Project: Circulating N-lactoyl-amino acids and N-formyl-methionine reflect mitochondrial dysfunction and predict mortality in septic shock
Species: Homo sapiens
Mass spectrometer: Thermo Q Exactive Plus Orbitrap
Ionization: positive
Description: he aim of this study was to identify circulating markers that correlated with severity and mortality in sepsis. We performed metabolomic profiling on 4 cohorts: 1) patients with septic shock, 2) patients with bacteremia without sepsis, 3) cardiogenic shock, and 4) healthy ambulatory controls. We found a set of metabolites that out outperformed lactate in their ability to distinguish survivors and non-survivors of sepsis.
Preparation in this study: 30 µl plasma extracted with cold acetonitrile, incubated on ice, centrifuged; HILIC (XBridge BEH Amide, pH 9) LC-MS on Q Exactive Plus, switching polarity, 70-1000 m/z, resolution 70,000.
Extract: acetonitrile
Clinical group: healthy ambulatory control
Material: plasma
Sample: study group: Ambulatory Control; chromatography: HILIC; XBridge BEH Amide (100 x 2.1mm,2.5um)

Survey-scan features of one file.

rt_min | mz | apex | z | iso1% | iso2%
1.41 | 74.060 | 7.4e5 | - | - | -
1.41 | 115.050 | 6.2e5 | - | - | -
1.41 | 84.044 | 4.8e5 | - | - | -
1.41 | 113.071 | 3.4e5 | - | - | -
1.41 | 97.040 | 2.9e5 | - | - | -
1.41 | 72.044 | 2.4e5 | - | - | -
1.41 | 125.071 | 2.3e5 | - | - | -
1.41 | 101.035 | 1.3e5 | - | - | -
1.43 | 169.085 | 1.7e5 | - | - | -
1.45 | 118.086 | 4.6e5 | - | - | -
1.45 | 197.154 | 3.0e5 | - | - | -
1.45 | 110.060 | 2.0e5 | - | - | -
1.45 | 269.211 | 1.7e5 | - | - | -
1.45 | 155.070 | 1.5e5 | - | - | -
1.45 | 169.122 | 1.2e5 | - | - | -
1.45 | 93.021 | 9.8e4 | - | - | -
1.47 | 854.568 | 7.0e5 | - | - | -
1.47 | 172.133 | 7.0e5 | - | - | -
1.47 | 142.123 | 3.7e5 | - | - | -
1.47 | 858.598 | 3.5e5 | - | - | -
1.47 | 130.086 | 2.8e5 | - | - | -
1.47 | 860.616 | 2.7e5 | - | - | -
1.47 | 198.128 | 2.7e5 | - | - | -
1.47 | 155.106 | 2.4e5 | - | - | -
1.47 | 844.618 | 2.4e5 | - | - | -
1.47 | 804.589 | 2.3e5 | 1 | 58 | -
1.47 | 828.550 | 2.1e5 | - | - | -
1.47 | 118.065 | 1.9e5 | - | - | -
1.47 | 862.632 | 1.7e5 | - | - | -
1.48 | 780.588 | 9.0e5 | 1 | 62 | -
1.48 | 92.731 | 4.9e5 | - | - | -
1.48 | 92.843 | 2.8e5 | - | - | -
1.48 | 848.652 | 2.8e5 | - | - | -
1.48 | 840.623 | 2.5e5 | - | - | -
1.48 | 92.507 | 2.4e5 | - | - | -
1.48 | 876.682 | 2.4e5 | 1 | 51 | -
1.48 | 846.637 | 2.4e5 | - | - | -
1.48 | 325.248 | 2.3e5 | - | - | -
1.48 | 330.264 | 2.2e5 | - | - | -
1.48 | 90.954 | 1.2e5 | - | - | -
1.48 | 205.097 | 1.1e5 | - | - | -
1.48 | 183.101 | 9.5e4 | - | - | -
1.50 | 89.952 | 8.3e5 | - | - | -
1.50 | 88.288 | 5.6e5 | - | - | -
1.50 | 85.173 | 5.4e5 | - | - | -
1.50 | 822.597 | 5.4e5 | 1 | 49 | -
1.50 | 748.526 | 5.1e5 | 1 | 46 | -
1.50 | 776.558 | 2.9e5 | - | - | -
1.50 | 774.542 | 2.7e5 | - | - | -
1.50 | 195.639 | 2.5e5 | - | - | -
1.50 | 778.572 | 2.5e5 | - | - | -
1.50 | 363.216 | 2.5e5 | - | - | -
1.50 | 90.288 | 2.0e5 | - | - | -
1.50 | 131.106 | 1.6e5 | - | - | -
1.50 | 88.507 | 1.5e5 | - | - | -
1.50 | 92.955 | 1.1e5 | - | - | -
1.50 | 201.639 | 1.0e5 | - | - | -
1.52 | 125.000 | 9.0e5 | - | - | -
1.52 | 778.537 | 7.8e5 | 1 | 44 | -
1.52 | 752.558 | 6.4e5 | 1 | 73 | -
1.52 | 792.552 | 5.7e5 | 1 | 64 | -
1.52 | 184.067 | 2.8e5 | - | - | -
1.52 | 824.612 | 2.6e5 | 1 | 63 | -
1.52 | 85.508 | 2.3e5 | - | - | -
1.52 | 740.558 | 2.3e5 | - | - | -
1.52 | 140.010 | 1.7e5 | - | - | -
1.52 | 90.400 | 1.5e5 | - | - | -
1.54 | 770.566 | 8.3e5 | 1 | 56 | -
1.54 | 98.984 | 7.6e5 | - | - | -
1.54 | 724.526 | 6.8e5 | 1 | 55 | -
1.54 | 84.060 | 5.9e5 | - | - | -
1.54 | 764.522 | 4.6e5 | 1 | 55 | -
1.54 | 766.538 | 3.4e5 | 1 | 39 | -
1.54 | 90.289 | 3.0e5 | - | - | -
1.54 | 137.071 | 2.9e5 | - | - | -
1.54 | 87.621 | 2.6e5 | - | - | -
1.54 | 528.252 | 2.5e5 | - | - | -
1.54 | 82.506 | 2.3e5 | - | - | -
1.54 | 85.841 | 2.1e5 | - | - | -
1.54 | 850.666 | 1.9e5 | - | - | -
1.54 | 82.730 | 1.3e5 | - | - | -
1.54 | 878.697 | 1.3e5 | - | - | -
1.54 | 196.647 | 9.7e4 | - | - | -
1.56 | 135.101 | 5.6e5 | - | - | -
1.56 | 130.065 | 5.4e5 | - | - | -
1.56 | 718.573 | 4.8e5 | - | - | -
1.56 | 740.522 | 4.1e5 | 1 | 47 | -
1.56 | 189.639 | 3.7e5 | - | - | -
1.56 | 111.117 | 3.7e5 | - | - | -
1.56 | 726.542 | 3.4e5 | - | - | -
1.56 | 191.081 | 2.7e5 | - | - | -
1.56 | 716.558 | 2.5e5 | 1 | 61 | -
1.56 | 81.169 | 2.2e5 | - | - | -
1.56 | 189.890 | 1.8e5 | - | - | -
1.58 | 84.619 | 8.6e5 | - | - | -
1.58 | 704.523 | 6.5e5 | - | - | -
1.58 | 388.153 | 4.1e5 | - | - | -
1.58 | 81.393 | 3.4e5 | - | - | -
1.58 | 211.144 | 3.3e5 | - | - | -
1.58 | 431.315 | 2.8e5 | - | - | -
